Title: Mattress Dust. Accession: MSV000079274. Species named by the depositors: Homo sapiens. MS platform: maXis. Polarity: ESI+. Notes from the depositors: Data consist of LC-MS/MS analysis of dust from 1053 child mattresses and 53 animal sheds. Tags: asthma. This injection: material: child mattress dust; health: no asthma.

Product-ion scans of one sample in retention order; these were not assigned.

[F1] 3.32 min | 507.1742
mz,intensity
100.9923,3
145.0170,14
163.0278,12
273.0638,100
274.0676,10
275.0655,3
291.0739,41

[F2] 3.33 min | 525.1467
mz,intensity
160.9714,8
160.9919,4
162.9892,22
164.9845,11
179.0013,8
181.0003,9
183.0006,4
257.0959,5
271.0240,5
273.0247,3
273.0688,8
275.0280,5
288.0265,5
289.0366,29
290.0378,7
291.0366,100
292.0385,12
293.0313,39
294.0390,5
307.0258,4
309.0482,11
311.0427,4

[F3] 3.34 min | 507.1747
mz,intensity
145.0184,19
163.0279,19
173.1301,4
181.0351,8
255.0535,4
256.0588,4
273.0638,100
274.0656,23
275.0644,7
291.0739,60
292.0784,6
293.0801,5

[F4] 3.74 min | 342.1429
mz,intensity
111.0441,32
145.0138,11
155.0692,92
173.0804,100
174.0849,13
181.0590,23
199.0956,16
217.1067,57
218.1103,14

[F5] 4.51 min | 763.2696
mz,intensity
273.0643,29
291.0741,13
401.1118,100
402.1140,18
403.1133,4

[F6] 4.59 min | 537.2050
mz,intensity
321.1039,5
431.1423,5
537.2033,100

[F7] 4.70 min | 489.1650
mz,intensity
145.0168,13
146.0221,4
163.0274,10
181.0358,3
207.0531,3
211.0251,4
251.0797,100
252.0814,13
253.0803,3
255.0521,12
273.0632,42
274.0704,6
275.0682,5
291.0728,12
317.0852,10
318.0918,4
361.1140,38
362.1220,12
363.1202,3
489.1636,66

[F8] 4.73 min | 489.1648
mz,intensity
145.0170,15
163.0269,13
207.0524,4
229.0741,4
251.0793,100
252.0832,9
253.0810,4
255.0517,13
273.0623,44
274.0672,5
291.0737,19
317.0911,8
339.1116,4
361.1158,43
362.1157,7
489.1637,60

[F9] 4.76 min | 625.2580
mz,intensity
295.0543,6
345.1492,6
537.1998,4
622.2730,3
623.3384,4
625.2576,100

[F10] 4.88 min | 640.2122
mz,intensity
145.0156,5
251.0788,66
252.0819,4
255.0542,6
273.0208,5
273.0638,18
291.0734,6
299.0771,5
317.0913,6
361.1165,100
362.1206,20
363.1225,4
379.0884,8
381.0773,5
471.1524,16
472.1545,5
577.2173,4
640.2073,4

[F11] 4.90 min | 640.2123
mz,intensity
145.0163,7
163.0239,6
251.0787,41
252.0798,6
273.0230,7
273.0631,13
291.0740,10
317.0902,9
361.1160,100
362.1217,15
363.1161,8
379.0858,5
471.1509,24
472.1459,6
640.2104,12

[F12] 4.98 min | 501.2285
mz,intensity
385.1333,5
501.2289,100

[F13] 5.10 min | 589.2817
mz,intensity
473.1963,5
589.2812,100

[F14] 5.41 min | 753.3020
mz,intensity
303.0978,2
321.1098,4
361.1084,2
473.1949,7
474.1971,4
519.1979,4
621.2676,4
647.2388,8
648.2492,3
753.3072,100

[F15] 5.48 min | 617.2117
mz,intensity
145.0156,3
163.0291,2
251.0794,36
252.0834,6
255.0506,4
273.0633,30
274.0696,4
291.0740,9
292.0824,2
317.0888,5
339.1100,3
361.1162,34
362.1194,6
383.0973,5
401.1124,4
489.1635,64
490.1669,18
491.1660,3
617.2120,100

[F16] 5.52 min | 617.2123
mz,intensity
145.0163,4
163.0276,4
251.0789,33
252.0819,4
273.0645,21
274.0650,4
291.0739,15
299.0887,3
317.0910,4
339.1126,7
357.1289,3
361.1167,30
362.1202,7
383.1022,7
401.1077,6
471.1421,3
489.1629,75
490.1650,15
491.1696,5
492.1646,3
617.2119,100

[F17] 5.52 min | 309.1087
mz,intensity
100.9918,12
101.0618,6
111.0443,6
124.0457,12
133.0513,8
143.0015,5
145.0168,54
155.0697,27
159.0646,20
163.0280,43
167.0048,5
173.0789,7
181.0609,100
185.0130,5
207.0541,8
214.0840,5
236.0724,5
251.0764,13
255.0537,6
273.0628,35
274.0685,5
291.0735,7

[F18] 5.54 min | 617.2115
mz,intensity
251.0784,30
252.0801,6
255.0531,4
256.0586,4
273.0616,28
291.0731,7
317.0904,10
339.1102,7
361.1157,46
383.0982,9
401.1083,4
471.1567,4
489.1632,67
490.1674,19
491.1740,4
617.2098,100

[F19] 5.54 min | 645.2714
mz,intensity
155.0669,3
173.0807,6
217.1057,3
257.0941,3
259.0750,4
279.1084,3
283.1100,5
301.1126,4
385.1433,6
411.1611,5
473.2050,11
474.1992,3
499.2176,4
645.2705,100

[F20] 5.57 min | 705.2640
mz,intensity
145.0181,2
163.0256,1
251.0792,22
252.0801,3
255.0529,2
273.0629,23
274.0664,2
291.0754,10
299.0782,1
317.0891,3
361.1166,44
362.1205,5
363.1234,2
383.1003,2
401.1075,2
471.1492,7
472.1467,2
489.1618,12
490.1656,2
705.2626,100

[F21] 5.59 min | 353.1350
mz,intensity
100.9910,18
111.0446,19
127.0749,10
145.0177,58
155.0694,78
156.0729,10
159.0668,13
163.0269,37
167.0027,8
173.0797,20
181.0610,60
207.0526,9
214.0854,21
229.0726,8
236.0775,23
251.0788,100
252.0823,11
255.0525,21
273.0633,100
274.0640,11
289.1102,28
291.0737,40

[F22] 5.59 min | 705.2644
mz,intensity
145.0160,1
217.1009,1
251.0792,25
252.0829,3
255.0523,2
273.0641,23
274.0639,2
291.0730,11
292.0785,2
299.0771,2
317.0910,6
339.1086,2
361.1158,38
362.1200,8
363.1223,3
375.1512,3
379.1188,2
383.0944,2
471.1530,7
472.1528,2
489.1636,10
705.2622,100

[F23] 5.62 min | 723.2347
mz,intensity
155.0704,14
162.9902,27
229.0343,14
269.0522,18
271.0317,8
273.0257,53
275.0238,18
289.0342,23
291.0373,100
292.0416,14
293.0341,38
309.0452,9
317.0511,23
335.0632,21
357.0815,13
377.0870,31
378.0916,9
379.0914,84
380.0932,15
381.0859,40
507.1367,9
723.2366,20

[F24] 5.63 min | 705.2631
mz,intensity
251.0797,22
255.0488,3
273.0623,19
291.0768,15
299.0781,4
361.1161,55
362.1210,8
363.1176,3
471.1525,6
472.1429,3
489.1618,9
490.1674,4
705.2650,100

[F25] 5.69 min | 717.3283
mz,intensity
251.0800,2
473.2016,2
717.3284,100

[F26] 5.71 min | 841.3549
mz,intensity
251.0776,5
361.1156,12
429.1551,3
471.1475,4
837.3488,3
841.3583,100

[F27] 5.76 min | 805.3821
mz,intensity
805.3818,100

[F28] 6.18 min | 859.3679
mz,intensity
155.0697,34
173.0787,29
174.0790,21
217.1058,39
261.1332,18
281.1184,19
300.1048,29
322.1202,19
389.1753,21
397.1645,26
408.1561,49
408.6526,29
430.1639,39
430.6643,25
433.2083,32
461.1857,100
461.6867,41
462.1839,19
462.6869,19
627.2675,24
689.2973,25
705.2563,21

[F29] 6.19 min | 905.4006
mz,intensity
155.0702,1
173.0802,1
217.1060,1
322.1152,1
397.1599,1
408.1535,1
408.6553,1
430.1649,1
461.1850,3
461.6863,3
462.1843,1
705.2596,1
905.4004,100

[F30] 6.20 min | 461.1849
mz,intensity
111.0450,19
145.0168,28
155.0701,100
156.0730,12
163.0276,16
173.0804,23
181.0618,24
217.1062,13
236.0795,18
251.0790,100
252.0829,14
255.0533,23
273.0649,78
274.0677,14
289.1114,19
291.0747,43
322.1169,38
344.1296,14
361.1164,56
362.1187,13
397.1643,14
430.1611,11

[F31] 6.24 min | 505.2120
mz,intensity
111.0445,19
145.0171,21
155.0699,93
163.0275,17
173.0813,36
181.0618,14
217.1056,13
251.0797,100
255.0563,16
273.0641,93
274.0645,10
280.1066,16
289.1101,16
291.0751,31
292.0778,8
299.0747,8
317.0909,15
361.1147,65
362.1199,8
363.1243,8
489.1632,39
505.2100,94

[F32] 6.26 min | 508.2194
mz,intensity
111.0436,19
145.0176,21
155.0704,100
156.0719,15
163.0268,28
173.0808,30
181.0605,13
217.1055,24
251.0796,97
255.0543,22
261.1313,15
273.0641,72
291.0737,26
361.1163,47
362.1209,11
489.1625,20
490.1639,9
505.2115,46
505.7126,73
506.2106,18
506.7141,12
508.2202,90

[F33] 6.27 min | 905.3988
mz,intensity
111.0460,1
155.0690,1
173.0811,1
217.1046,1
322.1151,1
361.1207,1
389.1841,1
397.1617,1
408.1537,1
408.6576,1
430.1641,1
433.1982,1
461.1880,1
505.2106,1
689.2970,1
705.2570,1
905.4006,100

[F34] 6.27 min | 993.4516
mz,intensity
505.2106,4
505.7131,2
537.2236,1
993.4523,100

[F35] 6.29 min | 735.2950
mz,intensity
691.2977,3
735.2944,100

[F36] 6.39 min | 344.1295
mz,intensity
99.0427,5
111.0449,9
127.0765,15
145.0177,27
146.0210,8
149.0085,7
155.0698,100
156.0719,12
163.0266,37
181.0614,9
185.0131,7
207.0512,7
236.0806,11
240.2300,23
251.0781,73
252.0847,11
255.0519,11
273.0625,50
291.0753,6
317.0939,6
322.1138,13
344.1313,24

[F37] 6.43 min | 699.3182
mz,intensity
465.2030,3
611.2884,2
699.3176,100

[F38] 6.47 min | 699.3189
mz,intensity
280.2613,4
699.3181,100

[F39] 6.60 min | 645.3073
mz,intensity
155.0673,4
251.0727,5
273.0624,4
645.3089,100

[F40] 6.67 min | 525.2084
mz,intensity
101.0610,14
111.0448,41
145.0178,38
155.0710,76
156.0733,7
163.0275,17
173.0816,45
181.0618,10
217.1059,9
236.0801,7
251.0811,100
252.0835,15
255.0546,28
273.0650,79
274.0674,11
291.0746,22
299.0780,7
317.0915,12
322.1166,8
361.1175,67
362.1190,9
489.1641,20

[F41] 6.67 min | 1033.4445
mz,intensity
173.0777,9
217.1052,4
408.1615,5
430.1723,6
430.6671,4
433.2068,6
434.2019,4
461.1803,6
516.7074,5
525.2121,6
525.7089,7
526.2146,4
705.2558,4
921.3621,6
1033.4436,100

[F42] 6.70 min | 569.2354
mz,intensity
111.0444,34
145.0168,17
155.0704,94
156.0727,12
173.0802,45
217.1065,28
251.0789,100
252.0827,9
255.0536,15
273.0636,66
274.0616,10
291.0736,24
317.0894,10
322.1158,20
344.1274,15
361.1159,80
362.1169,11
408.1528,11
430.1672,31
430.6666,15
489.1629,33
490.1689,9

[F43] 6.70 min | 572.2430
mz,intensity
111.0450,26
145.0170,16
155.0704,100
156.0751,12
163.0276,12
173.0804,57
217.1063,25
236.0794,19
251.0787,70
273.0635,42
274.0682,17
289.1107,11
291.0729,14
322.1144,17
344.1303,14
361.1162,50
430.1646,26
430.6660,26
431.1642,16
489.1629,21
490.1634,14
572.2414,100

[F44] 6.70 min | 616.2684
mz,intensity
111.0439,8
155.0705,15
156.0736,3
173.0799,7
217.1069,6
251.0798,7
261.1341,3
273.0631,9
289.1067,2
291.0782,4
361.1174,6
430.1647,3
433.2077,3
444.2032,2
466.2072,2
471.1503,2
490.1632,2
543.2374,2
613.2612,8
613.7624,8
614.2623,9
616.2701,100

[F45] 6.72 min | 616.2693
mz,intensity
111.0442,6
113.0585,2
145.0172,3
155.0698,26
156.0747,4
163.0275,3
173.0808,9
217.1068,11
251.0802,15
253.0788,2
273.0625,19
291.0736,7
358.1605,4
361.1182,16
433.2091,3
489.1644,6
543.2444,2
613.2611,13
613.7610,12
614.2654,8
614.7620,3
616.2690,100

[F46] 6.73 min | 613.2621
mz,intensity
111.0446,19
155.0698,95
173.0796,46
217.1065,33
251.0797,53
255.0529,7
261.1318,13
273.0632,44
291.0731,24
317.0911,7
322.1195,7
358.1592,8
361.1152,34
362.1165,10
388.1536,7
397.1647,10
433.2002,13
444.1914,11
466.2061,8
489.1610,22
505.7222,7
613.2603,100

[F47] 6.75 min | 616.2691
mz,intensity
111.0430,4
155.0702,19
173.0796,12
199.0934,3
217.1055,6
251.0785,10
252.0800,4
273.0645,12
274.0688,3
291.0762,6
358.1630,5
358.6573,3
361.1173,8
430.1666,3
489.1652,3
491.1583,4
543.2462,4
613.2557,7
613.7643,8
614.2713,7
616.2690,100

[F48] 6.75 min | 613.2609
mz,intensity
155.0703,100
156.0753,16
173.0799,56
217.1064,32
218.1080,16
251.0780,71
273.0634,67
291.0732,42
322.1183,16
358.1614,15
361.1158,86
362.1198,19
388.1505,18
444.6981,19
489.1665,34
613.2615,100

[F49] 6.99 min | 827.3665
mz,intensity
825.3669,7
827.3659,100

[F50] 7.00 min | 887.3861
mz,intensity
173.0806,1
887.3865,100

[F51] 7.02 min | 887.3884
mz,intensity
155.0692,1
217.1081,1
361.1161,1
452.1768,1
887.3880,100

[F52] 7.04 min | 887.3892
mz,intensity
155.0722,3
361.1118,4
887.3863,100

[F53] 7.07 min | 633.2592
mz,intensity
111.0450,35
155.0705,100
156.0733,11
173.0807,61
217.1072,39
251.0810,32
273.0629,26
291.0732,19
322.1157,23
344.1248,19
361.1164,54
362.1240,15
389.1752,14
408.1525,24
430.1678,32
430.6662,38
471.1489,14
489.1604,27
516.2101,11
538.2139,12
538.7171,17
539.2287,12

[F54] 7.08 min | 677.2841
mz,intensity
111.0441,22
155.0700,100
156.0724,11
173.0805,63
217.1060,49
218.1090,9
251.0801,44
273.0638,25
291.0742,14
322.1172,16
361.1168,61
362.1250,12
408.1505,9
408.6582,15
430.1644,29
430.6692,12
433.2052,13
434.2056,11
489.1645,30
516.2037,16
538.2191,26
538.7191,20

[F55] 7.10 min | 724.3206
mz,intensity
155.0699,8
173.0792,5
217.1069,4
218.1104,1
251.0804,2
261.1341,1
273.0631,2
345.1486,1
361.1151,3
433.2071,2
434.2110,2
444.2009,1
466.2115,1
489.1629,2
552.2431,1
660.2926,1
660.7977,1
705.2581,1
721.3130,7
721.8126,6
722.3121,4
724.3200,100

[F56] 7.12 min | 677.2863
mz,intensity
101.0621,15
111.0449,49
127.0738,16
155.0702,100
156.0734,27
173.0805,68
175.0791,13
217.1073,51
251.0791,45
261.1319,14
273.0638,25
344.1328,13
361.1161,49
362.1176,12
371.1724,14
408.1582,19
430.1693,35
430.6675,28
433.2097,18
489.1641,26
516.7129,16
538.2144,36

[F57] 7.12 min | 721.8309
mz,intensity
111.0449,31
127.0755,10
155.0714,100
156.0729,8
173.0809,36
174.0835,4
217.1073,22
251.0794,31
261.1307,9
273.0652,30
291.0758,8
358.1626,5
361.1158,29
362.1219,7
389.1775,5
433.2062,8
466.2064,4
473.2017,4
489.1636,13
543.2412,5
689.3041,9
705.2682,8

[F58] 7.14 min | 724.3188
mz,intensity
155.0689,13
173.0805,2
174.0844,2
217.1076,5
358.6694,2
389.1706,2
433.2043,3
466.2087,2
552.2453,2
721.3191,3
721.8151,3
722.3157,2
724.3171,100

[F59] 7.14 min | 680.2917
mz,intensity
111.0440,4
155.0711,18
156.0742,4
173.0820,8
217.1075,7
344.1414,4
361.1164,8
430.1669,8
538.2093,4
680.2916,100

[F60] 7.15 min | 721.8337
mz,intensity
111.0467,35
155.0687,100
173.0812,55
217.1076,43
251.0816,24
273.0709,31
433.2013,43

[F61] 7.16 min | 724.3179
mz,intensity
155.0716,10
173.0819,8
217.1027,5
251.0852,6
433.2013,3
444.7105,4
721.3081,8
722.3095,4
724.3182,100

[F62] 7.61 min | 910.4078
mz,intensity
111.0450,5
155.0703,13
173.0814,21
217.1051,15
389.1810,8
433.2039,17
434.1948,5
910.4084,100

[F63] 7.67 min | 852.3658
mz,intensity
111.0452,14
155.0704,23
173.0782,25
217.1052,37
218.1044,6
251.0798,5
322.1193,6
327.1356,8
389.1771,6
430.1699,8
433.2046,9
489.1613,6
530.7290,5
538.2116,6
538.7255,7
646.2680,5
646.7748,6
852.3654,100
